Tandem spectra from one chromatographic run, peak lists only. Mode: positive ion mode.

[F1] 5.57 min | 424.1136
mz,intensity
92.0499,3
122.0602,1
182.0264,4
185.0523,3
229.0237,5
289.0651,3
290.0718,1
292.0893,3
293.0727,7
302.0727,3
304.0546,2
304.0884,13
306.1028,1
307.0874,4
308.0977,2
316.0891,2
318.0685,7
319.0762,2
320.0297,2
320.0839,8
333.0916,6
334.0445,3
334.0967,2
335.0535,5
336.0240,6
351.0470,2
366.0713,60
424.1131,100

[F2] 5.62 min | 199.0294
mz,intensity
55.9352,3
74.0971,19
78.9976,8
85.0288,2
97.0080,23
100.0761,5
106.9922,34
125.0026,100
128.9509,5
130.0079,4
135.9453,2
146.9611,4
148.0183,8
158.0027,38
176.0133,38

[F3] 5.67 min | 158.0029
mz,intensity
78.9976,10
97.0080,40
106.9922,23
112.0758,2
112.1124,3
120.0238,3
125.0026,100
130.0080,4
148.0184,11
158.0027,2

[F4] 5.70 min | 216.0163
mz,intensity
137.0171,1
138.0549,2
153.0786,1
165.0117,19
166.0195,39
216.0163,100

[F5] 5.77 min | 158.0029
mz,intensity
78.9976,10
97.0080,38
106.9922,24
112.1123,3
120.0238,3
125.0026,100
130.0080,4
148.0183,11
158.0025,2

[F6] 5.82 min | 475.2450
mz,intensity
96.9473,2
152.0616,2
165.0699,11
167.0849,2
178.0775,16
180.0808,3
190.0644,4
191.0719,5
192.0772,5
192.0950,9
193.0652,2
193.0879,6
194.0962,8
204.0802,5
205.0757,4
206.0839,8
210.0910,14
219.0912,2
220.0992,3
221.1071,78
249.1131,21
475.2446,100

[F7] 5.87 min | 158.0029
mz,intensity
55.9352,2
78.9976,12
97.0080,41
106.9922,23
112.1123,3
120.0237,4
125.0026,100
130.0080,4
148.0184,11
158.0028,2

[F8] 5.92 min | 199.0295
mz,intensity
55.9352,3
67.0825,2
74.0971,17
78.9976,7
97.0080,22
100.0761,4
106.9923,38
125.0026,100
128.9508,4
130.0078,4
146.9610,5
148.0183,9
153.9561,2
158.0027,40
176.0133,35
199.0280,2

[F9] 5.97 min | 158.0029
mz,intensity
78.9976,11
97.0080,42
106.9922,26
112.0759,2
112.1124,4
120.0238,4
125.0026,100
130.0081,4
148.0184,11
158.0031,2

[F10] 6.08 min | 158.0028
mz,intensity
55.9352,3
78.9976,10
97.0080,42
106.9922,25
112.0761,2
112.1121,3
120.0237,4
125.0026,100
130.0080,5
148.0183,12

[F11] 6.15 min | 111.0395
mz,intensity
55.0550,4
56.9656,3
68.0503,7
78.9996,4
82.0531,4
83.0498,2
83.0610,10
87.0046,25
88.0048,100
89.0024,3
96.0096,4
97.0100,91
99.0138,8
100.0114,7
106.0154,7

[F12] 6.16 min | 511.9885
mz,intensity
94.0656,3
122.0603,4
123.0682,4
185.0519,12
198.0595,4
289.0654,3
292.0893,4
302.0736,6
304.0888,72
306.1047,4
316.0887,14
317.0971,4
320.0837,28
334.0986,4
335.1075,5
336.1154,2
352.0553,4
366.0715,3
432.0311,100
511.9881,11

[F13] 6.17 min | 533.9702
mz,intensity
50.0123,2
96.9500,5
119.1297,1
123.0674,2
162.8641,2
249.2018,1
290.0896,48
290.2575,2
304.0889,10
308.1067,2
320.0837,4
331.1178,2
338.0898,11
352.0567,2
358.0966,12
359.2712,2
366.0716,7
390.0687,3
454.0132,3
470.0246,4
533.9702,100

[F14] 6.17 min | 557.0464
mz,intensity
122.0600,5
123.0679,6
185.0525,17
200.0197,3
222.9120,3
302.0732,8
304.0888,100
304.1226,6
306.1040,8
316.0890,18
317.0959,4
320.0830,39
334.0982,4
335.1080,21
336.1144,5
352.0553,5
366.0719,5
432.0312,54
503.8113,3
511.9128,6
511.9870,80
557.0500,7

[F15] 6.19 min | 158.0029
mz,intensity
55.9352,3
78.9976,13
97.0080,43
106.9922,27
112.1123,4
120.0238,4
125.0026,100
130.0081,4
130.0651,2
148.0184,12
158.0024,2

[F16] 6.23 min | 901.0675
mz,intensity
92.0500,5
122.0601,4
152.0703,3
184.0425,4
185.0520,2
206.0245,5
290.0896,16
293.0728,2
304.0887,20
316.0890,4
320.0831,7
335.1067,3
338.0910,7
358.0968,8
366.0714,71
422.0551,6
501.9978,100
543.0255,2
901.0659,10

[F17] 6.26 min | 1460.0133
mz,intensity
70.0657,3
84.0814,3
92.0499,5
96.9490,5
122.0600,4
138.0551,2
152.0707,4
184.0426,5
185.0513,3
206.0243,9
209.1138,2
290.0897,22
292.0911,2
293.0730,2
304.0889,27
307.0891,2
316.0892,4
318.0684,4
320.0817,6
334.0976,3
335.1055,3
338.0898,6
358.0963,15
366.0712,100
422.0401,5
501.9967,14
981.0058,75
1176.3483,3

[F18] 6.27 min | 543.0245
mz,intensity
92.0501,4
122.0599,4
184.0424,3
185.0521,3
206.0245,3
290.0898,13
304.0888,21
316.0891,4
320.0839,8
335.1071,2
338.0883,4
358.0969,4
366.0714,55
501.9977,100
543.0239,2

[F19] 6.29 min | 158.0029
mz,intensity
55.9352,2
78.9976,11
97.0080,39
106.9922,23
112.1123,3
120.0236,4
125.0026,100
130.0079,5
148.0184,13
158.0028,2

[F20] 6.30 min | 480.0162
mz,intensity
94.0658,3
122.0602,8
138.0548,50
152.0708,2
153.0782,8
154.0322,4
169.0189,4
184.0425,85
185.0523,10
292.0896,5
302.0735,6
304.0888,46
306.1038,4
316.0894,14
320.0836,19
335.1078,4
400.0587,100
480.0152,18

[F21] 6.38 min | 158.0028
mz,intensity
55.9352,2
78.9976,11
97.0080,42
106.9922,25
112.0762,2
112.1123,3
120.0238,4
125.0026,100
130.0079,4
130.0653,2
148.0184,12
158.0030,2

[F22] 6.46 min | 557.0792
mz,intensity
92.0500,2
122.0601,2
167.0031,2
182.0267,5
184.0427,2
185.0516,3
229.0242,5
289.0666,3
293.0732,13
304.0536,3
304.0894,6
307.0883,4
318.0684,11
319.0748,3
320.0287,4
320.0843,3
333.0892,6
334.0451,5
334.0996,2
335.0526,4
336.0259,9
366.0714,100
557.0790,82

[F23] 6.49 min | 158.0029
mz,intensity
55.9352,3
78.9976,11
97.0080,41
106.9922,25
112.1123,4
120.0236,5
125.0026,100
130.0080,5
148.0183,13

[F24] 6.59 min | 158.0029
mz,intensity
55.9352,2
78.9976,11
97.0080,40
106.9922,27
112.1123,4
120.0237,4
125.0026,100
130.0079,4
130.0649,2
148.0184,12

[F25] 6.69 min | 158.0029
mz,intensity
55.9352,2
78.9976,11
97.0080,42
106.9922,25
112.0757,2
112.1124,3
120.0237,4
125.0026,100
130.0079,5
148.0184,13

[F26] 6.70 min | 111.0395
mz,intensity
55.0550,3
68.0503,7
77.0134,2
77.9995,2
78.9997,4
82.0530,2
83.0609,7
87.0046,32
88.0048,100
90.0078,2
93.0706,2
96.0097,5
97.0099,86
99.0134,9
100.0118,4
106.0154,7

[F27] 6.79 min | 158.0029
mz,intensity
55.9352,3
78.9976,12
97.0080,45
106.9922,27
112.0760,3
112.1122,3
120.0237,4
125.0026,100
130.0079,5
148.0184,13
158.0030,2

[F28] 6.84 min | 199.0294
mz,intensity
55.9351,4
74.0970,18
78.9976,8
97.0080,21
100.0760,4
106.9922,41
125.0026,100
128.9507,8
130.0080,4
135.9454,3
146.9613,6
148.0183,10
153.9553,3
158.0027,44
158.9612,3
176.0132,38
176.9717,3
199.0290,2

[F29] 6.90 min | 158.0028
mz,intensity
55.9352,3
78.9976,11
97.0080,42
106.9922,23
112.1122,4
120.0236,4
125.0026,100
130.0079,4
148.0183,12
158.0031,2

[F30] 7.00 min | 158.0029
mz,intensity
55.9352,3
78.9976,11
97.0080,41
106.9922,25
112.1123,3
120.0238,4
125.0026,100
130.0078,5
146.9613,2
148.0183,13
158.0030,2

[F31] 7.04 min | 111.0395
mz,intensity
55.0549,3
56.9657,3
57.9355,2
68.0502,7
77.9995,2
78.9997,4
82.0532,4
83.0609,8
87.0046,43
88.0047,100
89.0024,3
96.0098,6
97.0099,85
98.0076,3
99.0137,11
100.0118,6
106.0152,9

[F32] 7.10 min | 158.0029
mz,intensity
55.9352,2
78.9976,11
97.0080,47
106.9922,25
112.0758,3
112.1123,4
120.0239,5
125.0026,100
130.0081,4
148.0184,14

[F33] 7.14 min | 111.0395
mz,intensity
68.0501,5
77.9992,4
78.9991,3
82.0530,4
83.0610,7
87.0046,34
88.0047,100
89.0024,3
96.0096,6
97.0099,83
98.0070,3
99.0138,9
100.0118,5
106.0151,5

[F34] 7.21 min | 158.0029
mz,intensity
55.9352,2
78.9976,12
97.0080,41
106.9922,23
112.1123,4
120.0237,4
125.0026,100
130.0078,4
148.0184,13

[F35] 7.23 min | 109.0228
mz,intensity
67.0550,15
70.9427,3
74.9982,5
77.0017,7
77.9995,5
81.0705,6
84.0035,3
86.0070,100
87.0046,40
88.9530,2
95.0122,14
96.0098,4
98.0138,14
109.0224,2

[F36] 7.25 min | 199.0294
mz,intensity
55.9352,4
74.0971,18
78.9976,9
97.0080,22
100.0760,5
106.9922,38
120.0237,2
125.0026,100
128.9506,7
130.0079,5
135.9452,3
146.9612,7
148.0184,10
153.9556,3
158.0028,46
158.9616,4
176.0133,44
176.9716,3
199.0288,3

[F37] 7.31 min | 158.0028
mz,intensity
55.9352,3
78.9976,12
97.0080,46
106.9922,26
112.0760,2
112.1124,4
120.0237,5
125.0026,100
130.0079,4
146.9611,2
148.0183,14
158.0027,2

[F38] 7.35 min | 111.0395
mz,intensity
68.0501,3
77.9992,6
78.9995,5
82.0531,2
83.0609,6
87.0045,35
88.0047,100
96.0096,6
97.0099,84
98.0077,3
99.0139,13
100.0118,3
106.0151,4

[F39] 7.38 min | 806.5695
mz,intensity
60.0815,10
71.0736,5
86.0970,45
98.9846,4
104.1073,2
124.9999,25
146.9816,2
184.0732,100
771.6884,2
794.7137,2
799.4018,2
806.5670,72

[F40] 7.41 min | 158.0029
mz,intensity
55.9352,3
78.9976,12
97.0080,43
106.9923,24
112.0758,2
112.1124,4
120.0237,5
125.0027,100
130.0079,5
130.0652,2
148.0184,15

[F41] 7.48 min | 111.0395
mz,intensity
68.0500,3
77.9992,3
78.9995,3
82.0531,2
83.0611,3
87.0046,41
88.0047,100
89.0024,3
96.0098,7
97.0100,80
99.0137,12
100.0111,3
106.0152,7

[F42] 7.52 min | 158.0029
mz,intensity
55.9352,3
78.9976,13
97.0080,47
106.9922,25
112.0760,3
112.1123,5
120.0236,5
125.0026,100
130.0078,5
130.0652,2
148.0185,15
158.0027,2

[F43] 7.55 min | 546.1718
mz,intensity
72.9379,13
81.0703,4
86.0969,5
90.9481,6
113.9639,100
124.9995,5
131.9743,56
154.9900,17
184.0729,23
185.0762,3
193.9203,4
211.9306,26
213.1627,4
229.9420,6
234.9472,23
253.1951,7
310.1003,5
341.1198,3
343.1352,66
361.1465,16
384.1612,5
423.0924,8
441.1018,4
464.1177,84
465.8203,3
482.1295,5
505.1449,69
546.1732,8

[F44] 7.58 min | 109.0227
mz,intensity
67.0549,8
70.9427,3
74.9981,5
77.0015,9
77.9994,3
81.0704,4
86.0069,100
87.0046,40
89.0086,2
95.0122,13
96.0097,4
96.9513,3
98.0137,13
109.0226,8

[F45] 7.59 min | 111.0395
mz,intensity
57.9355,3
68.0502,6
77.9993,5
78.9995,3
82.0531,2
83.0610,5
87.0046,57
88.0047,100
89.0026,3
90.0093,2
90.9481,2
96.0096,7
97.0100,77
98.0074,3
99.0140,13
100.0111,7
106.0150,5

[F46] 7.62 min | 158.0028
mz,intensity
55.9351,3
78.9976,11
97.0080,45
106.9922,25
112.1121,4
120.0237,5
125.0026,100
130.0079,5
130.0652,2
148.0183,15
158.0031,2

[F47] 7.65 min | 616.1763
mz,intensity
483.1270,5
497.1429,10
498.1495,36
543.1467,1
557.1630,49
616.1759,100

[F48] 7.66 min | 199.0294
mz,intensity
55.9352,6
74.0971,17
78.9976,8
88.9689,2
97.0080,22
100.0760,5
106.9922,39
125.0026,100
128.9508,9
130.0081,4
135.9450,3
146.9612,7
148.0183,10
153.9559,3
158.0028,47
158.9611,4
176.0133,40
176.9716,3
199.0280,2

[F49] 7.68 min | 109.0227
mz,intensity
67.0550,6
70.9426,2
74.9982,6
77.0017,7
77.9994,3
81.0706,3
86.0069,100
87.0045,33
95.0121,16
96.0098,5
98.0138,10
109.0227,5

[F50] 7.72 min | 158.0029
mz,intensity
55.9352,3
57.0707,13
78.9976,13
97.0080,42
102.0917,34
106.9922,27
112.1123,5
120.0237,4
125.0026,100
130.0078,4
130.0654,3
146.9613,2
148.0184,12

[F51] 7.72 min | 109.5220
mz,intensity
77.9993,10
86.0069,7
87.0045,100
96.0097,14

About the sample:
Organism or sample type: Homo sapiens
Study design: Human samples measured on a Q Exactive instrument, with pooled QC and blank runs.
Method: Q Exactive
Project: data grenoble-08-06-2020-blabla
